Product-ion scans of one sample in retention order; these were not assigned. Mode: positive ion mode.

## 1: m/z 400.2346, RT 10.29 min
110.1061 : 19
115.9627 : 100
116.9723 : 18
117.9594 : 30
138.9515 : 35
157.1005 : 17
164.1183 : 17
169.0027 : 17
205.0161 : 19
245.9399 : 18
247.9299 : 17
268.9685 : 18
269.9376 : 21
316.9776 : 19
347.9883 : 20
355.9635 : 21
373.9672 : 18
393.9655 : 19

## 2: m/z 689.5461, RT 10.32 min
184.0708 : 100
184.1960 : 15
185.0731 : 12
243.1608 : 13
268.2577 : 12
281.1416 : 13
346.1071 : 13
391.2170 : 13
407.8036 : 18
421.2393 : 17
447.3753 : 15
487.5494 : 13
491.8557 : 13
501.3928 : 18
517.2954 : 12
585.2675 : 15
631.4531 : 13
689.5449 : 15

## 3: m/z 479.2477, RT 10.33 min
124.8522 : 7
137.1314 : 8
138.1342 : 8
154.9911 : 7
191.1785 : 8
247.0850 : 9
257.0411 : 7
266.8495 : 7
295.1562 : 8
303.2220 : 7
338.1312 : 7
353.1636 : 7
357.2732 : 9
363.1622 : 10
403.2101 : 8
425.1744 : 9
457.7362 : 8
479.2473 : 100

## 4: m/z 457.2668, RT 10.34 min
114.0875 : 14
135.9214 : 15
170.0829 : 12
189.0108 : 11
189.1056 : 13
237.1144 : 14
260.1704 : 13
289.0858 : 30
345.1470 : 60
345.1910 : 16
346.1459 : 15
347.2343 : 13
395.2076 : 11
401.2080 : 100
401.3064 : 13
402.2107 : 39
450.2357 : 12
457.2636 : 14

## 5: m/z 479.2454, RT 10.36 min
121.0936 : 11
151.1468 : 10
153.0171 : 10
191.9728 : 13
199.0179 : 11
224.9806 : 11
281.1132 : 10
284.8985 : 10
340.1871 : 11
341.2805 : 15
357.1904 : 22
361.1180 : 10
365.0153 : 11
377.0604 : 14
424.2059 : 14
456.1579 : 10
477.3622 : 10
479.2460 : 100

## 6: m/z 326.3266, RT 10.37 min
93.0674 : 8
116.1021 : 9
116.9690 : 13
131.1047 : 10
133.9605 : 9
186.2145 : 11
191.1612 : 9
217.8703 : 11
220.8554 : 12
230.8490 : 17
233.2027 : 9
233.8874 : 21
235.8856 : 19
238.8667 : 10
243.8763 : 9
256.2526 : 46
257.2542 : 11
326.3264 : 100

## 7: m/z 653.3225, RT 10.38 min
165.0292 : 8
227.0736 : 7
255.0856 : 8
281.1227 : 6
297.1210 : 8
311.1358 : 9
312.1368 : 6
337.1831 : 9
349.1856 : 7
353.1830 : 10
367.1962 : 9
368.1927 : 7
449.2675 : 6
597.2706 : 9
598.2700 : 7
599.2656 : 7
637.3339 : 11
653.3201 : 100

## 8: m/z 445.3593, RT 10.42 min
110.0635 : 9
115.9543 : 8
127.9930 : 10
159.9976 : 8
170.0728 : 10
170.9943 : 8
175.0074 : 9
205.0115 : 10
233.0957 : 9
256.1800 : 10
275.0409 : 9
279.9879 : 9
301.7795 : 8
366.7699 : 10
399.2333 : 11
401.0943 : 9
443.3199 : 9
445.3601 : 100

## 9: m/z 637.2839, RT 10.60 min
127.9891 : 5
133.0598 : 3
147.1122 : 3
159.9790 : 3
215.1369 : 3
239.0447 : 4
269.1202 : 4
287.1347 : 4
310.1451 : 4
331.2039 : 3
340.8448 : 3
369.1672 : 3
449.1325 : 29
450.1396 : 6
581.2234 : 15
582.2338 : 10
618.5629 : 3
637.2840 : 100

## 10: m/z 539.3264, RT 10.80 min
121.1034 : 10
131.0286 : 10
165.9903 : 10
177.1589 : 9
184.0721 : 26
201.1552 : 11
207.9037 : 9
219.9977 : 10
225.1427 : 9
237.0505 : 10
263.0649 : 10
321.9784 : 11
332.2493 : 10
336.2177 : 12
371.2406 : 12
449.0863 : 11
536.3459 : 10
539.3227 : 100

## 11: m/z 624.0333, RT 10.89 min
269.9384 : 1
287.9473 : 1
289.9417 : 2
290.9286 : 1
331.9539 : 2
351.9587 : 2
352.9407 : 1
393.9702 : 5
413.9762 : 2
415.9691 : 3
455.9852 : 3
475.9923 : 4
477.9897 : 6
540.0049 : 15
541.0042 : 2
558.0144 : 5
622.0290 : 100
624.0344 : 3

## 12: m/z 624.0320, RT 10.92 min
248.9767 : 1
269.9357 : 1
289.9429 : 1
331.9532 : 2
351.9609 : 2
353.9528 : 1
393.9695 : 4
413.9774 : 4
415.9705 : 2
455.9878 : 3
457.9822 : 1
475.9933 : 4
477.9883 : 6
540.0051 : 14
541.0093 : 3
558.0139 : 5
622.0290 : 100
624.0327 : 3

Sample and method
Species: Homo sapiens
Instrument: maXis
Sample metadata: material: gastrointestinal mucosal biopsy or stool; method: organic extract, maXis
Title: Human dataset
Repository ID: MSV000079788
